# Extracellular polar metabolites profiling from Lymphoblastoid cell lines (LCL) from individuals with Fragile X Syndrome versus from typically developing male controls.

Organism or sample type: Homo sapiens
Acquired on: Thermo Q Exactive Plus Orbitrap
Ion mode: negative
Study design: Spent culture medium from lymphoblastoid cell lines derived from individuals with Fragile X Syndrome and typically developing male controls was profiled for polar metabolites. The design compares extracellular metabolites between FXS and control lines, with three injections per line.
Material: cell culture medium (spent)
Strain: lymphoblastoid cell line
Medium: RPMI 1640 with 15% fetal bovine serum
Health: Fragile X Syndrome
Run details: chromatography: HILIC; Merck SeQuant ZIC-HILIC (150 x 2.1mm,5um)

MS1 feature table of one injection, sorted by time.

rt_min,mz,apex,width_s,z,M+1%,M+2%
6.03,140.045,1.2e5,17,-,-,-
6.03,161.913,1.2e5,55,-,-,-
6.03,209.968,1.1e5,10,-,-,-
6.03,176.057,1.0e5,16,-,-,-
6.03,115.014,9.9e4,13,-,-,-
6.03,172.070,9.6e4,22,-,-,-
6.03,104.024,8.4e4,20,-,-,-
6.03,98.035,8.3e4,20,-,-,-
6.03,167.057,7.0e4,76,-,-,-
6.03,124.039,6.8e4,13,-,-,-
6.03,197.045,6.7e4,6,-,-,-
6.03,126.030,6.4e4,19,-,-,-
6.03,153.066,6.3e4,13,-,-,-
6.03,79.029,6.1e4,19,-,-,-
6.03,207.088,5.9e4,11,-,-,-
6.03,155.045,5.8e4,20,-,-,-
6.03,109.076,5.7e4,36,-,-,-
6.03,197.057,5.3e4,10,-,-,-
6.06,288.966,3.8e5,13,-,-,-
6.06,119.034,3.1e5,16,-,-,-
6.06,129.018,2.8e5,14,-,-,-
6.06,244.987,9.2e4,13,-,-,-
6.06,136.998,6.8e4,22,-,-,-
6.06,106.048,5.9e4,19,-,-,-
6.06,246.972,5.5e4,14,-,-,-
6.06,126.904,5.1e4,7,-,-,-
6.08,182.963,2.2e5,122,-,-,-
6.10,219.175,6.0e4,30,-,-,-
6.10,181.051,5.8e4,10,-,-,-
6.10,225.024,5.3e4,16,-,-,-
6.13,102.055,4.3e5,17,-,-,-
6.13,178.902,2.7e5,89,-,-,-
6.13,71.012,2.2e5,24,-,-,-
6.13,117.019,2.0e5,6,-,-,-
6.13,142.040,1.7e5,13,-,-,-
6.13,145.061,1.1e5,13,-,-,-
6.13,256.094,1.1e5,17,1,8,-
6.13,221.975,1.1e5,14,1,7,-
6.13,227.068,8.5e4,10,-,-,-
6.13,122.024,7.5e4,47,-,-,-
6.13,119.043,6.6e4,17,-,-,-
6.13,240.100,6.1e4,13,-,-,-
6.13,108.044,6.0e4,19,-,-,-
6.13,149.071,5.0e4,6,-,-,-
6.13,218.981,5.0e4,14,-,-,-
6.13,149.082,4.9e4,9,-,-,-
6.13,168.041,4.8e4,6,-,-,-
6.15,184.954,1.5e5,16,-,-,-
6.15,141.066,1.0e5,27,-,-,-
6.15,289.966,5.3e4,13,-,-,-
6.18,226.083,1.7e5,19,-,-,-
6.18,115.943,7.2e4,13,-,-,-
6.18,144.044,6.5e4,27,-,-,-
6.18,135.944,4.7e4,9,-,-,-
6.20,114.933,3.3e5,80,-,-,-
6.20,170.996,2.2e5,14,-,-,-
6.20,117.019,1.5e5,12,-,-,-
6.20,85.998,1.4e5,83,-,-,-
6.20,90.922,1.1e5,80,-,-,-
6.20,154.946,8.0e4,23,-,-,-
6.20,158.949,6.3e4,10,-,-,-
6.20,202.940,5.6e4,10,-,-,-
6.20,131.043,4.7e4,9,-,-,-
6.22,74.992,6.4e4,20,-,-,-
6.23,242.078,7.6e4,16,-,-,-
6.25,196.902,1.1e5,66,-,-,-
6.25,215.067,1.0e5,22,-,-,-
6.25,89.031,7.1e4,6,-,-,-
6.27,265.044,6.7e4,14,-,-,-
6.27,222.098,5.2e4,13,-,-,-
6.30,136.998,7.0e4,6,-,-,-
6.30,97.003,5.3e4,7,-,-,-
6.30,342.988,4.6e4,14,-,-,-
6.32,202.119,1.2e5,16,-,-,-
6.32,171.040,8.1e4,17,-,-,-
6.32,164.115,4.6e4,9,-,-,-
6.34,180.033,3.6e5,16,-,-,-
6.34,116.070,2.9e5,6,-,-,-
6.34,117.054,5.7e4,50,-,-,-
6.37,153.029,1.9e5,19,-,-,-
6.37,259.130,1.1e5,22,1,6,-
6.37,115.002,6.3e4,50,-,-,-
6.39,146.081,2.9e5,16,-,-,-
6.39,173.007,2.1e5,17,-,-,-
6.39,152.022,1.4e5,16,-,-,-
6.39,236.004,1.4e5,18,-,-,-
6.39,117.020,1.1e5,10,-,-,-
6.39,162.892,8.3e4,90,-,-,-
6.39,213.000,8.3e4,20,-,-,-
6.39,91.930,6.8e4,72,-,-,-
6.39,116.034,6.6e4,26,-,-,-
6.39,115.050,6.3e4,33,-,-,-
6.39,78.965,5.6e4,27,-,-,-
6.39,104.024,5.5e4,9,-,-,-
6.39,93.044,5.1e4,7,-,-,-
6.42,91.021,1.7e5,110,-,-,-
6.42,214.021,1.5e5,16,-,-,-
6.42,325.042,1.4e5,11,1,9,-
6.42,136.998,6.7e4,20,-,-,-
6.42,126.055,4.9e4,26,-,-,-
6.42,248.957,4.8e4,17,-,-,-
6.44,132.922,6.3e4,9,-,-,-
6.44,80.010,6.1e4,20,-,-,-
6.46,135.970,1.3e5,90,-,-,-
6.46,103.998,6.3e4,43,-,-,-
6.49,90.932,2.8e5,89,-,-,-
6.49,251.951,1.3e5,13,-,-,-
6.49,89.028,6.2e4,12,-,-,-
6.49,196.010,6.1e4,22,-,-,-
6.49,296.074,6.5e4,12,-,-,-
6.51,156.056,2.1e5,23,-,-,-
6.51,118.926,1.9e5,76,-,-,-
6.51,187.097,1.2e5,52,-,-,-
6.51,139.014,8.5e4,47,-,-,-
6.51,122.966,7.9e4,30,-,-,-
6.51,95.060,7.1e4,14,-,-,-
6.51,89.050,7.0e4,16,-,-,-
6.51,131.043,6.8e4,26,-,-,-
6.51,147.055,6.3e4,9,-,-,-
6.51,199.098,5.5e4,6,-,-,-
6.51,258.099,5.4e4,10,-,-,-
6.51,186.067,5.4e4,7,-,-,-
6.54,89.020,2.2e5,12,-,-,-
6.54,147.030,1.1e5,22,-,-,-
6.54,255.132,8.0e4,10,-,-,-
6.54,190.061,5.9e4,24,-,-,-
6.54,100.003,5.8e4,23,-,-,-
6.54,123.044,5.3e4,43,-,-,-
6.54,239.871,7.5e4,33,-,-,-
6.56,117.020,1.5e5,10,-,-,-
6.56,76.003,1.1e5,9,-,-,-
6.56,94.040,7.7e4,29,-,-,-
6.56,228.932,7.4e4,40,-,-,-
6.56,115.014,7.3e4,6,-,-,-
6.56,117.045,6.7e4,17,-,-,-
6.56,104.024,6.5e4,10,-,-,-
6.56,119.035,6.1e4,9,-,-,-
6.56,201.048,5.6e4,10,-,-,-
6.56,79.029,5.1e4,30,-,-,-
6.56,164.065,4.8e4,16,-,-,-
6.58,192.911,1.5e5,65,-,-,-
6.58,143.915,1.0e5,70,-,-,-
6.58,160.070,6.5e4,19,-,-,-
6.58,172.006,5.6e4,13,-,-,-
6.58,158.126,5.1e4,53,-,-,-
6.58,141.029,4.9e4,14,-,-,-
6.61,240.871,2.1e5,65,-,-,-
6.61,238.870,1.4e5,62,-,-,-
6.61,74.992,7.7e4,39,-,-,-
6.61,190.001,5.7e4,13,-,-,-
6.61,215.996,5.5e4,16,-,-,-
6.61,289.070,4.8e4,9,-,-,-
6.63,272.883,2.3e5,54,-,-,-
6.63,237.871,1.4e5,52,-,-,-
6.63,162.959,1.1e5,43,-,-,-
6.63,242.873,8.9e4,52,-,-,-
6.63,236.870,8.5e4,55,-,-,-
6.63,164.115,5.1e4,9,-,-,-
6.66,172.957,2.2e5,33,-,-,-
6.66,234.872,1.2e5,63,-,-,-
6.66,273.883,5.9e4,49,-,-,-
6.66,185.118,4.6e4,9,-,-,-
6.68,89.029,6.7e4,10,-,-,-
6.68,127.075,4.7e4,26,-,-,-
6.68,235.953,4.7e4,9,-,-,-
6.70,146.046,8.6e4,13,-,-,-
6.70,201.089,8.4e4,26,-,-,-
6.70,187.073,8.2e4,23,-,-,-
6.70,78.965,5.8e4,32,-,-,-
6.73,176.046,1.1e5,24,-,-,-
6.73,110.043,1.1e5,10,-,-,-
6.73,137.046,9.7e4,11,-,-,-
6.73,203.057,9.2e4,23,-,-,-
6.73,132.039,8.7e4,23,-,-,-
6.73,122.071,7.5e4,19,-,-,-
6.73,110.999,7.1e4,23,-,-,-
6.73,180.077,6.6e4,32,-,-,-
6.73,199.033,6.3e4,7,-,-,-
6.73,164.065,5.6e4,7,-,-,-
6.73,217.108,5.3e4,33,-,-,-
6.73,122.054,5.2e4,14,-,-,-
6.73,84.027,4.6e4,10,-,-,-
6.75,117.019,1.8e5,6,-,-,-
6.75,283.078,1.3e5,33,-,-,-
6.75,573.116,1.2e5,15,1,24,-
6.75,136.014,6.3e4,21,-,-,-
6.75,149.054,6.3e4,27,-,-,-
6.75,170.071,5.2e4,13,-,-,-
6.78,133.040,2.9e5,23,-,-,-
6.78,214.073,2.6e5,23,-,-,-
6.78,200.093,1.9e5,30,-,-,-
6.78,200.057,1.8e5,23,-,-,-
6.78,191.057,1.6e5,24,-,-,-
6.78,155.035,1.5e5,23,-,-,-
6.78,158.035,1.3e5,14,-,-,-
6.78,223.073,1.1e5,4,-,-,-
6.78,172.051,1.0e5,23,-,-,-
6.78,144.019,8.9e4,23,-,-,-
6.78,217.072,8.3e4,7,-,-,-
6.78,115.029,8.2e4,23,-,-,-
6.78,147.055,8.2e4,10,-,-,-
6.78,158.054,7.8e4,30,-,-,-
6.78,168.041,7.2e4,22,-,-,-
6.78,187.081,6.9e4,9,-,-,-
6.78,207.088,6.8e4,9,-,-,-
6.78,246.100,6.6e4,10,-,-,-
6.78,219.088,6.5e4,10,-,-,-
6.78,154.061,6.5e4,14,-,-,-
6.78,155.045,6.4e4,20,-,-,-
6.78,123.030,5.9e4,10,-,-,-
6.78,119.043,5.8e4,9,-,-,-
6.78,238.084,5.7e4,10,-,-,-
6.78,178.073,5.4e4,6,-,-,-
6.78,195.067,5.3e4,9,-,-,-
6.78,140.071,5.2e4,24,-,-,-
6.78,231.100,5.1e4,9,-,-,-
6.78,231.006,5.1e4,7,-,-,-
6.78,215.068,5.1e4,11,-,-,-
6.80,115.919,3.7e5,26,-,-,-
6.80,204.088,1.2e5,33,-,-,-
6.80,114.058,1.1e5,13,-,-,-
6.80,169.097,1.0e5,36,-,-,-
6.80,154.946,8.9e4,37,-,-,-
6.80,197.082,8.5e4,27,-,-,-
6.80,132.922,7.7e4,24,-,-,-
6.80,285.039,7.7e4,12,-,-,-
6.80,126.030,6.0e4,14,-,-,-
6.80,108.044,6.0e4,30,-,-,-
6.82,131.045,9.8e4,9,-,-,-
6.82,115.051,7.5e4,16,-,-,-
6.82,103.998,5.5e4,17,-,-,-
6.82,319.985,5.0e4,14,-,-,-
6.82,317.112,4.6e4,14,-,-,-
6.85,265.074,1.8e5,10,-,-,-
6.85,255.035,1.1e5,13,-,-,-
6.85,173.056,9.6e4,16,-,-,-
6.85,82.953,8.6e4,73,-,-,-
6.85,334.102,5.4e4,10,-,-,-
6.87,202.048,4.5e5,19,1,14,-
6.87,236.002,3.3e5,10,-,-,-
6.87,217.991,2.9e5,13,-,-,-
6.87,230.971,2.3e5,14,-,-,-
6.87,276.983,2.3e5,10,1,11,3
6.87,129.091,1.8e5,102,-,-,-
6.87,249.981,1.8e5,9,-,-,-
6.87,170.996,1.4e5,19,-,-,-
6.87,279.992,9.5e4,9,-,-,-
6.87,391.155,7.5e4,13,1,18,-
6.87,119.049,6.5e4,7,-,-,-
6.87,309.100,6.1e4,10,-,-,-
6.87,101.932,6.0e4,16,-,-,-
6.87,219.175,5.8e4,26,-,-,-
6.87,351.050,5.3e4,16,-,-,-
6.87,272.982,5.2e4,10,-,-,-
6.87,142.050,4.9e4,23,-,-,-
6.87,354.960,4.8e4,11,1,16,-
6.88,332.135,7.0e4,9,1,12,-
6.89,265.044,3.4e5,11,1,11,-
6.89,311.116,3.3e5,9,1,16,2
6.89,405.105,1.4e5,13,1,19,-
6.89,242.041,1.3e5,20,-,-,-
6.89,163.039,1.2e5,14,-,-,-
6.89,187.108,1.1e5,13,-,-,-
6.89,333.013,1.1e5,10,1,9,-
6.89,354.032,9.7e4,11,1,11,-
6.89,131.045,9.2e4,9,-,-,-
6.89,310.119,9.1e4,10,-,-,-
6.89,283.069,8.1e4,17,-,-,-
6.89,156.077,7.6e4,11,-,-,-
6.89,251.986,7.6e4,11,-,-,-
6.89,275.987,5.9e4,11,-,-,-
6.92,103.039,6.6e4,20,-,-,-
6.92,214.965,6.4e4,11,-,-,-
6.92,146.024,5.8e4,26,-,-,-
6.94,136.050,3.7e5,7,-,-,-
6.94,121.028,3.6e5,69,-,-,-
6.94,300.040,2.1e5,24,1,11,-
6.94,134.060,7.9e4,11,-,-,-
6.94,160.892,7.1e4,72,-,-,-
6.97,295.084,2.9e5,8,1,14,-
6.97,89.020,1.4e5,6,-,-,-
6.97,253.997,7.8e4,13,-,-,-
6.97,201.089,5.5e4,13,-,-,-
6.97,339.110,3.4e5,10,1,17,-
6.99,76.003,1.1e5,20,-,-,-
6.99,294.088,8.3e4,8,-,-,-
6.99,338.114,8.2e4,10,-,-,-
6.99,239.003,6.2e4,13,-,-,-
6.99,217.072,4.8e4,9,-,-,-
7.01,360.130,6.7e4,11,-,-,-
7.01,109.076,6.4e4,32,-,-,-
7.01,100.003,5.2e4,10,-,-,-
7.04,135.044,2.7e5,27,-,-,-
7.04,78.917,2.3e5,4,-,-,-
7.04,105.988,1.2e5,99,-,-,-
7.04,162.959,7.7e4,9,-,-,-
7.06,163.112,3.3e5,127,-,-,-
7.06,220.007,3.1e5,14,-,-,-
7.06,213.185,6.3e4,33,-,-,-
7.06,138.019,6.1e4,29,-,-,-
7.06,158.126,5.5e4,6,-,-,-
7.06,189.041,5.0e4,9,-,-,-
7.06,110.999,4.9e4,10,-,-,-
7.07,261.979,4.6e4,13,-,-,-
7.09,132.029,1.3e5,17,-,-,-
7.09,242.960,1.1e5,16,-,-,-
7.09,135.033,9.5e4,6,-,-,-
7.11,153.016,1.2e5,13,-,-,-
7.11,212.057,8.4e4,19,-,-,-
7.11,197.082,7.7e4,22,-,-,-
7.11,115.014,7.7e4,22,-,-,-
7.11,92.032,7.5e4,33,-,-,-
7.11,234.099,6.2e4,4,-,-,-
7.11,176.065,6.1e4,6,-,-,-
7.11,115.002,5.9e4,10,-,-,-
7.11,293.049,5.3e4,12,-,-,-
7.11,152.082,5.0e4,7,-,-,-
7.11,188.082,4.6e4,7,-,-,-
7.11,315.094,2.0e5,9,-,-,-
7.11,279.982,9.4e4,16,-,-,-
7.14,322.083,4.5e5,16,-,-,-
7.16,132.039,1.0e5,22,-,-,-
7.16,304.978,1.0e5,10,1,29,-
7.16,139.014,7.0e4,13,-,-,-
7.16,229.072,6.7e4,4,-,-,-
7.16,158.054,6.3e4,16,-,-,-
7.16,215.056,6.3e4,17,-,-,-
7.16,134.054,5.4e4,7,-,-,-
7.16,276.987,4.7e4,14,-,-,-
7.18,256.059,1.4e5,8,-,-,-
7.18,180.077,9.1e4,11,-,-,-
7.18,234.955,7.4e4,9,-,-,-
7.18,123.030,6.8e4,17,-,-,-
7.18,189.002,6.6e4,7,-,-,-
7.18,257.819,6.4e4,6,-,-,-
7.18,288.109,5.3e4,24,-,-,-
7.18,302.007,5.3e4,10,-,-,-
7.21,266.946,2.8e5,9,-,-,-
7.21,212.074,2.5e5,126,-,-,-
7.21,199.170,1.9e5,97,-,-,-
7.21,179.843,1.5e5,7,-,-,-
7.21,199.062,1.2e5,23,-,-,-
7.21,200.067,7.5e4,11,-,-,-
7.21,255.822,7.1e4,4,-,-,-
7.21,303.058,6.6e4,9,-,-,-
7.21,267.946,4.7e4,4,-,-,-
7.21,287.052,4.7e4,11,-,-,-
7.23,121.040,3.6e5,23,-,-,-
7.23,160.051,3.6e5,20,-,-,-
7.23,146.035,3.3e5,14,-,-,-
7.23,116.024,3.1e5,13,-,-,-
7.23,216.089,3.1e5,14,-,-,-
7.23,125.034,3.1e5,16,-,-,-
7.23,201.077,2.7e5,22,-,-,-
7.23,143.107,2.6e5,126,-,-,-
7.23,94.003,2.6e5,11,-,-,-
7.23,214.073,2.5e5,22,-,-,-
7.23,160.062,2.4e5,14,-,-,-
7.23,117.020,2.3e5,13,-,-,-
7.23,152.046,2.3e5,13,-,-,-
7.23,150.030,2.2e5,14,-,-,-
7.23,183.067,2.1e5,23,-,-,-
7.23,147.030,2.1e5,6,-,-,-
7.23,138.030,2.1e5,14,-,-,-
7.23,166.061,2.1e5,14,-,-,-
7.23,205.072,1.9e5,13,-,-,-
7.23,174.066,1.9e5,20,-,-,-
7.23,146.054,1.9e5,13,-,-,-
7.23,174.078,1.9e5,20,-,-,-
7.23,140.045,1.9e5,11,-,-,-
7.23,200.057,1.9e5,20,-,-,-
7.23,120.019,1.8e5,14,-,-,-
7.23,212.094,1.8e5,22,-,-,-
7.23,191.057,1.8e5,14,-,-,-
7.23,114.018,1.8e5,29,-,-,-
7.23,164.082,1.7e5,11,-,-,-
7.23,169.051,1.6e5,14,-,-,-
7.23,140.918,1.6e5,17,-,-,-
7.23,162.030,1.6e5,13,-,-,-
7.23,114.027,1.5e5,16,-,-,-
7.23,155.035,1.5e5,20,-,-,-
7.23,211.073,1.5e5,22,-,-,-
7.23,118.003,1.4e5,14,-,-,-
7.23,193.072,1.4e5,17,-,-,-
7.23,176.046,1.3e5,13,-,-,-
7.23,229.084,1.3e5,5,-,-,-
7.23,213.078,1.2e5,20,-,-,-
7.23,224.094,1.2e5,5,-,-,-
7.23,137.046,1.2e5,13,-,-,-
7.23,181.841,1.2e5,11,-,-,-
7.23,98.035,1.2e5,13,-,-,-
7.23,72.992,1.2e5,23,-,-,-
7.23,142.040,1.1e5,20,-,-,-
7.23,217.072,1.1e5,10,-,-,-
7.23,154.061,1.1e5,11,-,-,-
7.23,176.057,1.1e5,22,-,-,-
7.23,253.084,1.1e5,5,-,-,-
7.23,170.046,1.0e5,20,-,-,-
7.23,187.073,1.0e5,10,-,-,-
7.23,149.035,8.3e4,13,-,-,-
